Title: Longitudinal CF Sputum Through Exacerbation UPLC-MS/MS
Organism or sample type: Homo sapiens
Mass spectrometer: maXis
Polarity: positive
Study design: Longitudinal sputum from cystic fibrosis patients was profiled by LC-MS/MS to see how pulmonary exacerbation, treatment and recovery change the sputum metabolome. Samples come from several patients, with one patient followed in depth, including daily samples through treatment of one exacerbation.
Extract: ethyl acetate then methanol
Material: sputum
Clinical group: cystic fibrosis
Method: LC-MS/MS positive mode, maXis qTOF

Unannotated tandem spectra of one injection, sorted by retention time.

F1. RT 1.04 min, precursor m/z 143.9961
s [> 50 %]:
122.018	54.068
m [10–50 %]:
128.937	118.946	118.065

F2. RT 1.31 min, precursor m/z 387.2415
s [> 50 %]:
368.885	364.258	360.261	345.186	342.203	341.226	325.269	323.206	296.198	272.160	266.023	263.141	257.142	237.868	225.013	215.179	205.109	200.898	198.035	112.088
m [10–50 %]:
339.203	328.685	298.207	286.284	226.124	201.081	149.025	144.060

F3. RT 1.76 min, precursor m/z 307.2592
s [> 50 %]:
293.184	249.008	212.008	207.088	204.009	202.012	185.975	138.061	130.064	130.030	129.104	116.060	112.086	110.074	109.093	99.978
m [10–50 %]:
290.035	257.092	248.927	207.031	202.998	202.042	178.041	170.823	165.994	114.915	97.061	65.994

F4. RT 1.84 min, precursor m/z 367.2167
s [> 50 %]:
340.215	339.233	338.201	201.118	144.043	129.100	127.040
m [10–50 %]:
357.230	338.852	308.111	300.986	295.189	267.056	233.955	225.081	223.102	216.049	214.908	214.118	208.935	204.039	195.105	183.000	141.120	136.075	135.113	131.082	131.014

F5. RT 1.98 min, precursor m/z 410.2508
s [> 50 %]:
339.224
m [10–50 %]:
361.278	359.237	342.247	341.229	323.224	322.197	321.207	316.229	313.209	302.828	302.343	297.147	259.108	251.030	249.096	238.141	230.890	195.055	183.113	179.879	177.103	172.896	158.952	140.927	132.104	128.939	120.080

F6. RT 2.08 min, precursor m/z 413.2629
s [> 50 %]:
410.327	371.231	361.270	339.217	321.205	258.228	255.766	200.140	199.050	193.096	190.018	169.867	110.078	108.985
m [10–50 %]:
401.193	373.245	357.217	327.216	324.050	323.217	241.090	220.932	200.163	166.091	158.899	149.158	141.066	129.097

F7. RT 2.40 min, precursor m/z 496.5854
s [> 50 %]:
477.795	465.189	451.496	448.216	421.772	411.041	359.194	346.175	346.114	343.168	341.144	320.178	313.152	295.172	279.068	277.161	256.136	245.110	236.924	218.089	201.985	196.184	185.086	184.078	155.094	152.059	116.071	101.074

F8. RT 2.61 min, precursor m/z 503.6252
s [> 50 %]:
229.152
m [10–50 %]:
498.198	497.195	493.760	463.744	459.723	449.073	446.262	445.267	437.237	432.901	420.678	418.002	416.880	410.698	396.217	377.701	358.188	353.215	331.207	325.176	298.056	200.078	195.083	187.102	173.089	170.888	129.108

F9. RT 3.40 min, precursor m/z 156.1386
s [> 50 %]:
115.969
m [10–50 %]:
124.975

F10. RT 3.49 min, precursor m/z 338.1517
s [> 50 %]:
286.102	241.083	235.123	226.911	208.102	173.024	167.081	162.071	137.100	137.065	122.080	102.059	84.047
m [10–50 %]:
321.210	299.220	225.129	224.083	214.121	195.041	159.090	143.088	133.838	132.081	131.000	129.104	129.066	124.006	93.091

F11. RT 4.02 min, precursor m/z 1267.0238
s [> 50 %]:
1228.982	458.233
m [10–50 %]:
1263.831	1240.221	1226.900	1205.385	1131.917	1129.657	1096.856	1077.067	1004.496	968.014	891.473	877.425	865.295	809.453	732.418	730.385	729.383	675.259	632.327	537.274	528.262	459.215	259.902	244.105	181.082	172.060

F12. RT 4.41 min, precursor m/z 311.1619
s [> 50 %]:
161.093
m [10–50 %]:
283.123	281.706	246.985	241.072	225.043	186.197	183.073	180.862	161.207	149.008	146.072	135.035	128.105	112.953	107.012	103.066	87.936	47.042
w [≤ 10 %]:
178.936	121.097

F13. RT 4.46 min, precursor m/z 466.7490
s [> 50 %]:
403.364	387.258	354.411	317.131	229.151	120.064
m [10–50 %]:
449.925	378.273	377.087	372.213	344.152	338.666	328.945	328.909	326.005	317.050	304.044	290.099	259.101	250.117	187.069	166.125	161.017	141.012	131.069	118.098	118.083	58.984

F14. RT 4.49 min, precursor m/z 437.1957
s [> 50 %]:
394.208	375.716	373.165	327.227	325.244	310.928	303.119	267.293	267.118	237.991	209.084	157.099	151.071	139.035
m [10–50 %]:
404.846	381.191	378.192	340.729	323.210	320.177	318.159	304.082	299.211	279.108	250.120	245.225	173.118	130.998

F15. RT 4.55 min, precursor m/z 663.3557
s [> 50 %]:
550.213	525.204	437.186
m [10–50 %]:
661.306	660.865	650.775	616.325	593.157	576.148	554.317	546.083	512.316	493.804	471.279	470.295	468.425	459.919	455.778	441.853	414.986	384.187	321.239	276.086	238.153	231.161	165.088	107.855	91.046

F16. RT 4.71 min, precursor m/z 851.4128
s [> 50 %]:
437.191
m [10–50 %]:
780.534	734.205	679.336	642.928	594.795	574.430	568.340	546.259	513.126	511.191	500.260	466.893	438.182	430.933	425.029	415.362	409.176	400.946	391.185	312.054	299.197	261.160	251.140	220.935	187.145	187.104	166.083

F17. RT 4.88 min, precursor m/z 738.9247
s [> 50 %]:
438.196	437.196	184.073
m [10–50 %]:
735.586	735.360	715.146	691.736	648.412	641.376	602.982	576.740	531.009	505.085	474.904	473.838	465.202	457.278	453.170	409.168	379.291	378.276	347.158	324.659	299.153	173.810	173.126	159.092	121.082

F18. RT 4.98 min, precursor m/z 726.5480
s [> 50 %]:
438.191	437.188
m [10–50 %]:
668.228	612.869	589.545	449.752	410.207	363.167	360.654	359.356	339.294	337.274	302.119	279.274	260.107	245.225	235.192	215.138	181.947	176.870	173.136	171.104	168.074	157.012	136.075	129.052	104.055	72.952

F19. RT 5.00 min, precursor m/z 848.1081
s [> 50 %]:
437.191
m [10–50 %]:
808.020	806.745	669.987	590.081	570.267	439.223	438.186	438.148	436.285	406.706	393.857	385.229	366.129	328.217	326.698	321.699	296.297	150.061	126.058
w [≤ 10 %]:
661.581	502.184	474.930	424.886	377.133	288.922	246.123	166.079

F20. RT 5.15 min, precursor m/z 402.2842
s [> 50 %]:
286.201	230.137
m [10–50 %]:
402.286	392.177	368.187	355.202	336.342	332.146	326.052	321.211	309.667	293.177	287.199	261.128	255.830	254.210	250.901	240.881	231.137	228.006	224.104	202.075	187.990	174.072	172.128	155.106	122.095	104.055

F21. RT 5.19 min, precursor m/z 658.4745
s [> 50 %]:
244.260
m [10–50 %]:
437.187	245.265
w [≤ 10 %]:
612.958	551.684	525.802	512.582	476.236	437.899	432.910	373.115	339.662	333.855	314.220	303.167	297.305	296.973	277.930	244.149	225.963	187.140	185.831	179.834	149.095	141.052	120.027	117.065	101.999

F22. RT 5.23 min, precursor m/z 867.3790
s [> 50 %]:
453.165
m [10–50 %]:
714.939	696.804	684.052	641.125	606.570	604.155	537.970	516.154	455.164	454.167	438.186	437.187	433.506	399.204	397.862	391.020	373.226	358.022	355.254	235.134	207.990	184.070
w [≤ 10 %]:
812.766	722.034	605.551	329.663	228.126

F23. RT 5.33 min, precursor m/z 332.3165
s [> 50 %]:
271.277	270.274	208.949	98.993
m [10–50 %]:
314.302	313.204	294.929	271.308	271.049	266.922	264.119	255.776	224.133	203.074	199.084	195.091	191.995	181.891	179.050	162.099	150.068	149.007	142.012	140.080	125.064	111.149	110.078	91.057

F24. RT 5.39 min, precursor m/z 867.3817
s [> 50 %]:
453.165
m [10–50 %]:
455.162	454.167	437.190
w [≤ 10 %]:
760.100	651.008	605.543	457.181	296.739	251.979	144.065

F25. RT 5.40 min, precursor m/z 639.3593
s [> 50 %]:
437.190
m [10–50 %]:
585.274	582.244	581.244	543.187	461.918	439.197	438.195	421.253	313.233	62.998
w [≤ 10 %]:
637.293	581.316	525.189	491.368	485.289	429.940	425.255	397.715	355.760	347.822	293.098	259.104	253.279	222.102	184.072	167.077	138.051

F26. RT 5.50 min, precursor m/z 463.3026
s [> 50 %]:
463.299
m [10–50 %]:
429.007	394.002	360.261	351.030	344.735	344.325	340.215	311.303	307.197	300.161	293.149	292.297	250.085	221.903	221.103	220.967	218.112	217.091	213.990	193.988	182.191	175.012	167.138	146.837	144.038	135.005	131.003

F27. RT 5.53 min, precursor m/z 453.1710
s [> 50 %]:
453.174	352.138	325.728	323.237	313.268
m [10–50 %]:
402.721	387.943	369.272	341.243	339.214	319.093	311.254	299.153	298.300	283.216	270.264	255.054	208.065	192.111	189.920	184.224	155.010	153.119	134.066	129.102	128.067	119.088	113.133

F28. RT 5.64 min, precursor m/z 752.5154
s [> 50 %]:
437.187
m [10–50 %]:
658.417	579.533	529.895	486.924	438.193	339.293	338.299	185.795	175.112	136.075	127.054
w [≤ 10 %]:
679.980	536.002	479.845	454.848	442.325	438.228	419.895	397.005	390.312	337.103	335.117	307.298	301.072	265.151	263.228	226.944

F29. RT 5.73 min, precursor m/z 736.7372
s [> 50 %]:
437.189
m [10–50 %]:
734.572	669.349	631.812	557.276	519.304	518.309	438.192	437.104	424.181	408.870	386.182	278.152	258.110	161.087
w [≤ 10 %]:
733.560	726.429	608.858	595.820	584.379	446.787	438.140	431.715	377.287	356.371	324.215	315.119	302.748

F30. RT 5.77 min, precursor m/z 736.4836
s [> 50 %]:
437.190
m [10–50 %]:
439.198	438.193	184.069
w [≤ 10 %]:
734.585	679.912	604.115	496.330	493.781	470.124	439.130	437.016	400.145	355.355	353.883	327.921	323.159	320.176	319.218	305.773	293.285	262.928	171.913	155.091	154.940	154.112	135.002	126.091

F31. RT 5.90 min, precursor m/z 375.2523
s [> 50 %]:
375.249	230.119	119.021
m [10–50 %]:
372.151	343.208	339.713	336.027	335.189	325.025	315.186	299.193	264.222	263.070	255.225	251.080	245.066	242.878	227.085	201.118	200.977	184.080	167.066	139.091	130.112	123.977	119.088	100.125	99.988

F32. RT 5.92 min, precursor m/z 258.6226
s [> 50 %]:
256.293	154.938	136.930
m [10–50 %]:
236.163	234.948	233.100	214.911	210.967	207.959	206.919	199.070	192.959	191.062	187.110	183.095	179.983	172.955	170.213	151.018	147.139	131.001	128.982	116.986	111.044	110.977	96.886	94.065	66.970

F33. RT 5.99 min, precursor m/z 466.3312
s [> 50 %]:
464.302	463.301	325.268	294.308
m [10–50 %]:
452.689	448.314	409.148	395.359	393.155	386.961	373.111	355.138	327.290	326.276	325.226	304.995	292.297	291.110	274.911	271.141	236.157	201.115	198.120	155.011	142.055	124.012	111.084	95.061

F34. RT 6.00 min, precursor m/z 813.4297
s [> 50 %]:
438.193	399.210
m [10–50 %]:
437.194	400.222
w [≤ 10 %]:
811.657	789.055	768.452	766.777	676.857	629.535	609.354	605.819	546.275	545.150	526.290	451.188	402.230	398.720	362.917	362.042	353.199	313.209	292.095	276.985	257.286	243.937	168.056	91.978

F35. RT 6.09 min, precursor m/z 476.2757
s [> 50 %]:
339.284
m [10–50 %]:
434.232	433.237	432.178	387.153	386.140	376.245	371.097	368.199	350.763	337.171	337.022	313.270	313.033	308.293	306.270	295.918	219.098	197.080	195.136	184.076	181.026	168.975	148.074	133.108	123.119	120.010	58.948

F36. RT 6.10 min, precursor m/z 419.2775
s [> 50 %]:
419.274
m [10–50 %]:
401.843	396.281	382.719	379.144	352.258	346.996	342.273	337.177	321.136	302.292	293.068	270.277	256.776	243.003	232.076	224.891	223.075	216.986	193.987	187.094	182.226	180.991	165.096	156.987	155.027	136.921	135.824

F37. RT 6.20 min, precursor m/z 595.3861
s [> 50 %]:
595.380	249.159
m [10–50 %]:
579.380	577.328	563.902	545.214	525.263	515.969	513.844	503.335	489.557	460.956	445.011	438.198	421.719	417.311	324.928	322.006	301.224	284.054	283.012	276.883	231.791	203.097	198.069	146.982	138.856	93.070

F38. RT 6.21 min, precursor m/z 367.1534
s [> 50 %]:
324.323
m [10–50 %]:
361.236	328.837	325.330	324.215	319.150	318.110	308.216	301.210	282.838	267.274	255.080	250.139	229.062	225.100	217.910	216.172	195.027	181.119	177.111	171.015	153.055	147.119	134.956	96.097	69.032	64.087	59.934

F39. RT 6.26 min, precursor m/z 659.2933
s [> 50 %]:
659.289
m [10–50 %]:
600.236	580.285	574.416	534.217	527.326	503.093	476.201	421.257	415.975	397.156	385.077	379.295	377.163	374.122	363.151	343.182	338.234	301.141	282.009	267.941	255.080	226.953	222.805	187.145	184.079	168.073	124.831

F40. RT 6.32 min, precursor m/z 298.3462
s [> 50 %]:
298.343
m [10–50 %]:
265.013	257.108	228.972	212.997	192.953	187.222	186.219	184.211	175.959	174.852	169.039	159.190	158.186	158.073	156.176	154.941	147.026	144.103	140.960	136.930	135.119	133.864	123.062	121.117	118.921	95.088	88.117

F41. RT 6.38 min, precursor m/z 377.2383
s [> 50 %]:
375.249	315.024	251.109	237.127	216.869	184.065	105.000
m [10–50 %]:
339.211	337.189	333.165	331.218	323.221	307.878	289.115	288.172	215.205	212.933	209.125	195.086	184.954	164.113	154.941	136.931	120.994	119.015	115.021	114.051	112.040

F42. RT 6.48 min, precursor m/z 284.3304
s [> 50 %]:
284.328
m [10–50 %]:
282.220	273.123	240.017	238.108	230.790	212.080	184.073	182.181	163.144	150.065	147.987	136.927	135.112	131.002	117.035	112.994	101.093	101.065	98.106	93.072
w [≤ 10 %]:
282.273	242.885	208.125	189.928	174.992	138.924	131.046

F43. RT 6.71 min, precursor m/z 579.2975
s [> 50 %]:
301.139
m [10–50 %]:
577.388	522.379	520.833	513.316	492.391	487.096	477.221	470.273	436.775	423.256	337.220	328.942	310.868	307.183	302.141	301.897	301.738	288.121	270.276	238.878	198.248	184.067	182.140	173.988	151.024	132.116	97.106

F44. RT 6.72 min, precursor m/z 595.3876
s [> 50 %]:
595.381
w [≤ 10 %]:
593.550	568.218	556.192	544.588	544.509	516.616	484.225	451.745	447.683	444.172	431.876	426.043	398.215	391.335	370.021	364.278	338.219	336.254	328.192	317.116	302.132	301.133	290.988	283.200	258.100	232.115	174.151

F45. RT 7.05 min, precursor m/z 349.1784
s [> 50 %]:
349.176
m [10–50 %]:
341.232	335.142	315.131	290.214	283.186	279.098	275.151	274.123	265.274	264.266	254.822	252.210	222.891	219.168	216.108	214.089	207.070	207.050	184.070	183.116	174.976	149.126	146.055	143.033	119.086	104.106	75.071

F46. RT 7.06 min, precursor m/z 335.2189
s [> 50 %]:
224.123
m [10–50 %]:
225.124	198.770	195.090	168.029	150.088	137.118	134.071	119.079	48.048
w [≤ 10 %]:
331.214	323.227	304.189	271.157	226.131	223.006	220.758	214.112	211.013	205.856	168.189	162.852	152.185	149.058	145.014	119.083	92.111	85.054

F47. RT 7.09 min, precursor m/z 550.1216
s [> 50 %]:
511.079	509.087	173.075
m [10–50 %]:
548.464	547.376	528.093	527.099	505.353	493.066	488.414	464.349	399.219	398.918	375.169	359.337	339.217	337.199	335.150	313.178	309.200	294.001	271.279	270.958	265.278	248.798	119.086	104.110	92.926

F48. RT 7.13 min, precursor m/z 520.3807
s [> 50 %]:
518.355	480.478	457.236	433.821	414.063	405.792	398.775	395.252	394.296	385.179	384.063	382.179	381.778	381.278	381.272	372.747	372.265	369.066	368.684	366.367	364.360	341.259	320.815	289.910	235.076	229.200	198.047	193.005

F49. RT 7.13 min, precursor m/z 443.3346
s [> 50 %]:
443.329
m [10–50 %]:
441.360	434.223	418.116	417.027	397.276	396.998	385.347	360.930	353.226	349.179	345.220	336.966	331.213	315.953	312.031	298.132	294.182	285.131	261.145	255.137	178.105	147.120	136.932	135.117	104.997	70.025
w [≤ 10 %]:
182.135

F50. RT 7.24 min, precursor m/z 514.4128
s [> 50 %]:
342.260
m [10–50 %]:
514.413	478.330	455.185	433.139	387.169	343.290	343.260	342.177	339.220	330.778	327.095	324.123	286.192	266.133	248.120	241.963	230.134	220.121	218.119	214.763	193.965	179.869	174.073	171.086	149.059	126.926	95.082

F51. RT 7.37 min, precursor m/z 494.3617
s [> 50 %]:
322.342
m [10–50 %]:
441.142	369.202	355.243	353.019	344.204	341.351	340.357	323.348	316.140	285.164	266.144	262.174	248.117	248.026	226.824	225.096	222.745	219.174	205.089	185.078	184.071	177.063	167.069	156.984	124.986	98.990	69.008
